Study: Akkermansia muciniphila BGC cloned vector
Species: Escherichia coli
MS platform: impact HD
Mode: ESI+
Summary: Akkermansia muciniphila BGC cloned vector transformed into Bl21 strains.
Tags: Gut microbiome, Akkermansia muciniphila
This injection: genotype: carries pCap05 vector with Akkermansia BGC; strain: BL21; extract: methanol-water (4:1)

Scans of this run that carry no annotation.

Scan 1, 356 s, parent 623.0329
623.032 100
540.005 95
477.988 35
558.017 31
393.970 20
475.993 19
455.988 17
413.978 13
541.010 11
415.970 10
331.954 9
351.960 7
353.956 6
289.943 6
457.984 6
395.965 5
269.937 4
559.019 4

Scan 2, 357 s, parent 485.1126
485.119 100

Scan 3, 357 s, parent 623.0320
623.032 100
540.005 93
558.016 32
477.990 31
475.994 21
455.988 17
393.969 17
413.977 14
415.973 13
331.954 10
541.008 10
351.961 9
289.944 8
457.982 6
478.986 6
287.948 5
269.937 5
395.968 5

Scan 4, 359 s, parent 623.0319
623.032 100
540.006 88
477.990 39
558.016 28
393.971 19
475.995 17
455.988 15
331.952 12
415.971 11
413.976 10
541.008 10
351.960 6
457.984 6
289.942 6
287.947 4
559.017 4
391.976 4
290.927 4

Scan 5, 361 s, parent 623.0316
623.033 100
540.006 90
477.990 32
558.017 28
475.994 18
393.971 16
455.987 16
541.009 14
413.977 11
415.971 10
331.954 9
457.984 6
289.942 6
351.962 5
333.950 4
559.018 4
353.953 4
291.940 4

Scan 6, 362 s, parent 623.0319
623.031 100
540.006 88
558.016 35
477.989 34
393.970 21
475.994 20
455.986 19
415.974 12
413.976 11
541.009 11
351.961 9
331.952 8
457.984 6
289.945 5
373.965 5
478.990 4
291.939 4
269.937 4

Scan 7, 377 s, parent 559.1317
559.132 100
357.068 15
301.060 14
223.065 11
355.073 7
225.050 7
300.061 7
287.008 7
227.041 6
299.064 6
302.061 5
285.008 5
224.066 5
226.064 5
358.068 5
226.044 4
286.008 4
281.054 2

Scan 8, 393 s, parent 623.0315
623.031 100
540.006 91
477.988 37
558.015 29
393.970 22
475.994 17
413.977 13
455.988 13
415.973 11
541.008 10
331.954 9
289.941 7
351.959 6
457.981 5
269.937 5
559.015 4

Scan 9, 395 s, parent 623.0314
623.032 100
540.005 88
477.990 37
558.016 32
475.993 22
393.971 19
455.988 17
413.978 13
415.974 11
331.954 11
541.006 10
351.960 7
287.948 6
289.943 6
457.984 5
395.966 5
125.992 4
290.927 4

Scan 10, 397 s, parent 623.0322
623.033 100
540.006 95
477.990 32
558.016 32
475.994 22
393.969 21
455.987 17
413.976 13
331.955 13
415.972 12
541.010 10
351.960 7
289.943 6
478.988 5
559.020 5
329.959 5
457.982 5
395.968 4

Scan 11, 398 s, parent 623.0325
623.032 100
540.006 97
477.989 38
558.015 29
475.993 21
393.970 19
455.986 18
415.973 15
413.977 14
541.008 10
331.954 9
351.960 7
289.943 7
457.983 6
269.937 6
333.950 5
353.953 4
559.017 4

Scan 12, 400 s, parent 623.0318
623.032 100
540.006 85
477.989 36
558.017 25
475.994 20
455.988 17
393.970 16
413.975 11
415.972 11
541.009 10
331.953 10
351.961 6
289.942 6
333.950 4
290.928 4
287.950 4
559.021 4
353.957 4

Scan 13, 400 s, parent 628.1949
355.070 100
299.063 68
285.009 50
223.064 41
356.073 40
357.067 25
359.027 23
225.043 18
300.063 17
371.103 15
286.009 12
224.064 11
281.049 10
91.058 10
287.007 9
266.998 9
301.059 9
429.090 8

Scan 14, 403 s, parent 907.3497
907.349 100

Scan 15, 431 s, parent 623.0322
623.031 100
540.006 86
477.990 29
558.016 28
475.993 18
393.971 17
455.987 14
541.007 11
415.972 11
413.975 8
289.944 6
351.960 6
331.953 6
457.983 5
478.985 4
395.969 4
373.968 4
269.938 4

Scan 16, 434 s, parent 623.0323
623.032 100
540.006 81
558.017 33
477.989 31
475.993 20
393.970 20
455.987 17
413.977 13
331.953 10
541.008 10
415.972 9
351.960 9
289.945 7
457.982 5
290.927 5
353.957 5
373.962 4
125.992 4

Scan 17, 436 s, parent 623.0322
623.031 100
540.006 81
558.017 30
477.989 28
475.995 21
455.988 18
393.971 17
415.971 14
413.977 11
331.954 10
541.005 8
478.986 6
351.963 5
457.982 5
289.943 5
329.956 5
269.938 4
333.949 4

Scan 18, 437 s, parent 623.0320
623.032 100
540.006 87
477.989 38
558.017 31
393.970 22
475.992 21
455.988 19
413.977 12
415.975 11
331.953 11
541.008 10
351.961 9
289.943 7
457.982 6
395.964 5
290.929 4
353.955 4
287.948 4

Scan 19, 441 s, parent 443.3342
443.334 100
184.891 3

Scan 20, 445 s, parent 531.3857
531.388 100
107.967 4

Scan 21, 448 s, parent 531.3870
531.388 100
529.457 4

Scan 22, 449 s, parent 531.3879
531.390 100
529.367 5
529.459 5

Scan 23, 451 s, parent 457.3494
457.350 100
123.043 7
261.129 5

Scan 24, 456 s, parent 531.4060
105.002 100

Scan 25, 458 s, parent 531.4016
105.001 100
458.402 19

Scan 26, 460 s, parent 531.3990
107.969 100
104.998 84
123.043 49

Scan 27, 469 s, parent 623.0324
623.031 100
540.005 82
477.990 27
558.016 25
475.993 15
393.971 14
455.987 14
415.975 12
413.978 9
541.007 9
331.955 7
351.961 7
620.448 6
289.942 5
457.982 5
353.957 4
411.983 4
125.992 4

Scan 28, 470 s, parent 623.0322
623.032 100
540.006 94
477.989 40
558.015 30
393.968 24
455.987 21
475.994 17
413.981 15
415.969 12
541.010 10
331.952 10
351.961 8
457.987 8
353.957 7
333.950 6
125.992 5
269.939 5
478.988 5

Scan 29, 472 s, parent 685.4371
685.435 100
196.996 5
123.040 4

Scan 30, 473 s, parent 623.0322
623.031 100
540.006 90
477.988 44
558.012 32
455.988 23
475.993 21
541.010 17
393.971 15
331.956 12
413.973 12
415.968 11
351.961 8
457.978 7
291.938 7
287.948 6
621.446 6
274.934 6
289.944 5

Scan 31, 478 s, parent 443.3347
443.333 100
191.032 5

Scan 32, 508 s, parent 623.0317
540.007 100
623.032 99
477.990 28
455.987 18
558.014 15
475.995 15
415.974 13
351.955 12
289.943 12
353.959 11
619.439 11
393.978 11
413.977 10
331.949 10
620.448 10
541.007 10
176.063 8
457.974 7

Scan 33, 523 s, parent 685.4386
685.435 100
683.436 1

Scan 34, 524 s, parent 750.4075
709.381 100
711.379 62
710.383 57
712.387 16
88.113 5
685.434 4

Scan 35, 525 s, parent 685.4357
685.436 100

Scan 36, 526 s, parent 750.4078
709.380 100
711.380 39
710.385 36
712.384 17
685.431 8
686.440 5

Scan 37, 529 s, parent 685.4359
685.435 100
685.311 1

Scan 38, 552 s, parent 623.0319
623.032 100
540.006 94
226.952 29
558.016 28
477.991 27
216.924 19
455.989 16
413.977 16
475.995 15
158.968 10
393.974 9
395.968 8
415.973 8
331.960 7
289.945 7
353.958 7
267.945 6
90.977 6

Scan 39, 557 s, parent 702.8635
226.951 100
158.965 25
362.925 21
90.977 10
430.916 7

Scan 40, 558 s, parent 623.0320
623.031 100
540.006 72
477.989 32
558.016 23
393.969 16
455.988 14
475.995 14
415.974 10
413.976 10
541.010 9
331.954 8
287.950 5
351.961 4
333.947 4
289.942 4
559.022 4
291.940 4

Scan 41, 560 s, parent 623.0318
623.032 100
540.005 88
477.989 32
558.016 28
455.987 18
475.994 17
393.969 15
413.977 12
415.970 12
331.954 9
541.007 8
351.960 6
373.966 5
457.986 5
329.957 4
353.959 4
245.940 4
395.969 4

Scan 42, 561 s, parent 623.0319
623.032 100
540.005 86
477.989 30
558.017 29
475.994 22
393.971 19
455.987 14
415.973 12
413.976 11
331.952 9
541.006 8
351.962 7
289.944 7
478.992 5
291.939 5
287.948 4
411.978 4
353.957 4

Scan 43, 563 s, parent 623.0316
623.033 100
540.006 96
477.991 36
558.015 29
475.993 21
393.971 20
455.988 18
415.971 14
413.977 13
331.953 13
541.008 11
289.943 7
457.981 7
351.960 7
395.967 6
287.948 4
559.020 4
329.957 4

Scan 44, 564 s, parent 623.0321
623.031 100
540.007 86
477.989 33
558.016 29
475.994 20
393.971 20
455.986 15
415.971 13
413.975 13
541.008 11
331.954 11
457.984 7
289.945 6
351.958 6
125.993 5
269.936 5
353.956 5
290.929 4

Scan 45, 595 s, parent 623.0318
623.032 100
540.006 86
477.989 34
558.018 32
455.989 18
393.971 18
475.995 16
413.977 12
415.974 11
541.010 11
331.954 10
351.960 6
457.987 6
269.937 5
289.943 5
353.956 5
287.947 5
373.964 4

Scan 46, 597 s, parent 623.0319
623.032 100
540.006 82
477.991 34
558.017 28
393.970 20
475.994 18
455.988 16
413.976 13
415.972 12
331.954 10
541.008 10
351.963 6
289.943 6
457.983 5
478.987 4
329.958 4
333.950 4
373.963 4

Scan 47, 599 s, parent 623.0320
623.032 100
540.006 89
477.989 33
558.016 29
393.970 19
475.994 18
455.987 17
413.978 12
415.972 11
541.009 10
331.955 10
351.959 6
289.942 6
353.956 6
457.982 6
290.926 4
291.939 4
478.991 4

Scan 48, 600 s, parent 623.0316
623.032 100
540.006 90
477.989 34
558.015 29
475.993 22
393.969 19
455.986 18
415.972 14
413.976 13
541.008 11
331.954 10
351.960 9
289.943 7
457.984 5
559.021 4
353.954 4
373.964 4
329.958 4

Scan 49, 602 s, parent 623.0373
623.037 100
540.010 83
477.993 34
558.020 32
475.997 19
393.974 19
455.991 16
413.979 11
331.956 10
415.975 10
541.012 8
351.963 8
289.946 7
457.989 5
478.993 5
411.987 4
373.968 4
290.931 4
